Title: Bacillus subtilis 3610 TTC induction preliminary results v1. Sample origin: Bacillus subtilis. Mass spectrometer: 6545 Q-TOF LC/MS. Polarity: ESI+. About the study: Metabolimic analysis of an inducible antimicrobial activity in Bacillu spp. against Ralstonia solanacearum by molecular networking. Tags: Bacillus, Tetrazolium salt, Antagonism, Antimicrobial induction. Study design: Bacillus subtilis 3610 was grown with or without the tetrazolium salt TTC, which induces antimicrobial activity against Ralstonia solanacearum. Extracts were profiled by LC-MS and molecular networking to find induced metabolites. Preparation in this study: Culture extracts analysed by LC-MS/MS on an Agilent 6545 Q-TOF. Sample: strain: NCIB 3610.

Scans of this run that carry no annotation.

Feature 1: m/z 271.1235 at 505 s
271.124: 100
114.092: 38
141.112: 35
155.128: 34
197.890: 30
160.083: 29
251.184: 28
50.062: 25
230.862: 23
122.055: 22
201.165: 22
104.107: 21
210.100: 20
221.165: 19
215.088: 19
251.172: 18

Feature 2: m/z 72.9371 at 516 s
63.002: 100
53.615: 77
67.219: 65

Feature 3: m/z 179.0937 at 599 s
134.060: 100
73.918: 20
73.924: 16
107.074: 15
179.095: 11
134.082: 10
105.905: 9
135.067: 6
134.093: 6
134.896: 4
101.851: 4
105.998: 4
111.843: 3
107.094: 3
151.064: 3
82.880: 3
135.076: 3

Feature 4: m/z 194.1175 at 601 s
151.063: 100
134.060: 86
179.094: 83
194.119: 67
98.960: 56
144.092: 51
157.048: 49
177.161: 48
125.097: 42
133.066: 40
149.131: 37
174.902: 36
72.935: 28

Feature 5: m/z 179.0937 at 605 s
134.062: 100
55.055: 54
132.112: 28
162.065: 25
71.973: 17
112.953: 17
139.141: 15
134.075: 15
95.048: 14
87.995: 14
110.943: 12
134.084: 11
96.990: 11
132.125: 10
139.165: 9
153.971: 9
88.000: 8
103.905: 8

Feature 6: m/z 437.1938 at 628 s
437.200: 100
103.055: 58
403.115: 29
141.959: 27
60.020: 24
146.049: 21
238.806: 20
303.128: 19
149.146: 19
399.276: 14
224.876: 12
399.306: 11
103.074: 11
61.945: 11
184.981: 11
141.976: 9
60.026: 9
403.143: 8
190.833: 7
187.058: 7
187.039: 7
131.145: 6
131.161: 6
149.160: 6
103.082: 6

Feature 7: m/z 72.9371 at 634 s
59.207: 100
59.107: 42
59.215: 37
64.562: 33
51.492: 28
59.857: 26
55.358: 23

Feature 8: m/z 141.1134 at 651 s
141.115: 100
105.070: 43
122.055: 31
58.067: 23

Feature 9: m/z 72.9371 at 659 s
58.587: 100
59.516: 77

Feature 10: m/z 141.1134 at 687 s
141.115: 100
80.940: 72
111.045: 62
106.063: 56
86.938: 50

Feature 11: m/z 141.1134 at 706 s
105.068: 100
118.124: 95
85.076: 91
102.946: 70
94.066: 69
112.090: 67
90.962: 67
121.052: 67
126.921: 64
141.111: 63
100.947: 63

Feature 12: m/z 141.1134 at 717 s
115.054: 100
58.931: 76
141.115: 72
71.061: 64
99.080: 62
102.091: 59
88.932: 55
128.107: 54

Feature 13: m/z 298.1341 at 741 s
298.134: 100
85.027: 10
93.936: 8
266.252: 8
75.944: 7
141.114: 7
106.945: 7
118.086: 6
269.333: 6
235.135: 6

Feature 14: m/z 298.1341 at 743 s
298.134: 100
291.012: 41
234.781: 24
172.941: 23
118.154: 23
197.785: 21
141.084: 20
50.973: 17
140.957: 16

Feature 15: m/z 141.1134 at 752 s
141.115: 100
98.962: 62
121.054: 61
131.051: 58
138.062: 57
112.965: 55
121.856: 55

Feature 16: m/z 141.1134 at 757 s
85.076: 100
141.116: 64
109.100: 44
90.946: 41
79.054: 39
72.079: 36
134.060: 32
64.914: 32

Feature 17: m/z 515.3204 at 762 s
515.319: 100
284.328: 28
284.339: 21
233.165: 20
433.815: 16
228.037: 15
235.251: 15
235.262: 10
55.013: 10
159.815: 10
240.922: 9
96.108: 9
267.087: 9
226.928: 9
235.272: 9
233.181: 8
152.105: 7
220.190: 7
62.034: 7
63.938: 7
304.060: 7
228.048: 7
94.056: 6

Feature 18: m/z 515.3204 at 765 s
284.333: 100
515.320: 83
428.377: 35
496.363: 25
454.285: 17
353.267: 13
179.079: 12
156.044: 11
151.005: 10
216.883: 9
223.227: 9
341.807: 8
488.448: 8
233.172: 8
190.038: 8
236.906: 7
60.079: 7
228.024: 6
121.890: 6
284.353: 6
66.973: 6
93.089: 6
95.985: 6
78.876: 5
131.969: 5

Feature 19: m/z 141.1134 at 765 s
52.950: 100
126.906: 68
65.039: 65
64.944: 52
52.956: 48
141.116: 45
116.863: 28
121.014: 28
71.006: 25
126.915: 22

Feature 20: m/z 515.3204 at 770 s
515.322: 100
186.078: 23
225.018: 20
374.999: 12
104.955: 12
225.044: 9
104.966: 7
291.273: 7
149.922: 6
202.076: 6
202.026: 6
110.006: 6
438.826: 6
99.909: 6
298.111: 6
354.192: 6
224.103: 6

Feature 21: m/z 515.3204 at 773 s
515.322: 100
126.973: 18
102.123: 10
77.918: 10
168.894: 9
99.015: 8
332.057: 8
184.023: 8
237.857: 7
116.994: 7
334.320: 6
242.221: 6
73.980: 5
95.124: 5
64.088: 5
104.988: 5
156.868: 5
109.084: 4
73.990: 4
168.905: 4
64.093: 3
85.918: 3
242.237: 3
332.072: 3
200.881: 3
237.870: 3

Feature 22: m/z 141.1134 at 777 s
106.036: 100
63.946: 85
89.969: 62
80.938: 61
141.116: 60
58.011: 59
112.087: 52
76.945: 51

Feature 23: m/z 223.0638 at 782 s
207.030: 100
91.056: 98
185.030: 93
68.993: 61
219.748: 60
209.013: 46
121.045: 45
86.013: 40
113.849: 37
69.000: 37
149.023: 36
207.038: 34
219.756: 33
65.041: 33
88.007: 33
172.841: 31
193.021: 23
125.147: 21

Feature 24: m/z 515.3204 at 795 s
515.321: 100
121.039: 21
121.029: 8
204.992: 7
444.420: 5
184.048: 5
246.067: 4
150.129: 3
50.035: 3
121.051: 3
237.729: 3
267.873: 2
237.741: 2
121.063: 2
104.970: 2
184.059: 2
205.009: 2
154.116: 2
246.083: 2
469.356: 2

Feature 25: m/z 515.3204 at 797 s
515.320: 100
383.201: 13
283.225: 9
313.274: 7
279.198: 6
386.386: 6
249.182: 6
353.311: 5
455.085: 5
473.397: 5
332.329: 5
390.270: 5
510.365: 5
142.116: 5
121.027: 5
80.948: 4
331.286: 4
149.024: 4
106.066: 4
396.368: 4
299.352: 4
314.274: 4
339.193: 4
429.892: 4
324.297: 4
396.282: 4
454.083: 4
338.343: 4
167.109: 4

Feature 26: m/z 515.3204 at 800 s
515.322: 100
121.050: 35
473.399: 24
331.288: 23
437.194: 21
121.087: 18
170.928: 18
257.245: 18
472.342: 18
158.112: 16
217.156: 16
338.342: 16
155.149: 14
451.262: 14
362.164: 13
273.224: 13
285.157: 12
191.884: 12
485.116: 11
381.078: 11
155.157: 11
326.380: 11
202.868: 10
437.212: 10
341.270: 10
387.377: 10
507.764: 10
339.343: 10

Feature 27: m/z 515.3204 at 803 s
515.323: 100
277.959: 77
85.076: 56
376.985: 55
103.992: 35
447.491: 21
276.699: 21
294.791: 18
220.042: 15
416.931: 15
69.019: 14
288.288: 14
225.801: 14
151.907: 14
245.750: 13
265.254: 12
221.814: 12

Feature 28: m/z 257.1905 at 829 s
257.189: 100
219.930: 19
175.808: 17
194.947: 16
238.247: 13
153.873: 13
111.070: 11
219.940: 10
242.954: 9
122.143: 9
97.988: 9
110.967: 7
197.000: 6
98.002: 5
255.028: 5

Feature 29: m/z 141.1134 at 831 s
141.115: 100
58.065: 65
79.054: 50
112.085: 43
50.961: 42
87.050: 42
102.034: 42
109.100: 40
107.969: 40

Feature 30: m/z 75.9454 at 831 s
65.040: 100
51.542: 33
66.866: 20
51.617: 18
65.052: 14
65.046: 13
58.401: 11
51.621: 11
69.145: 11
66.738: 9
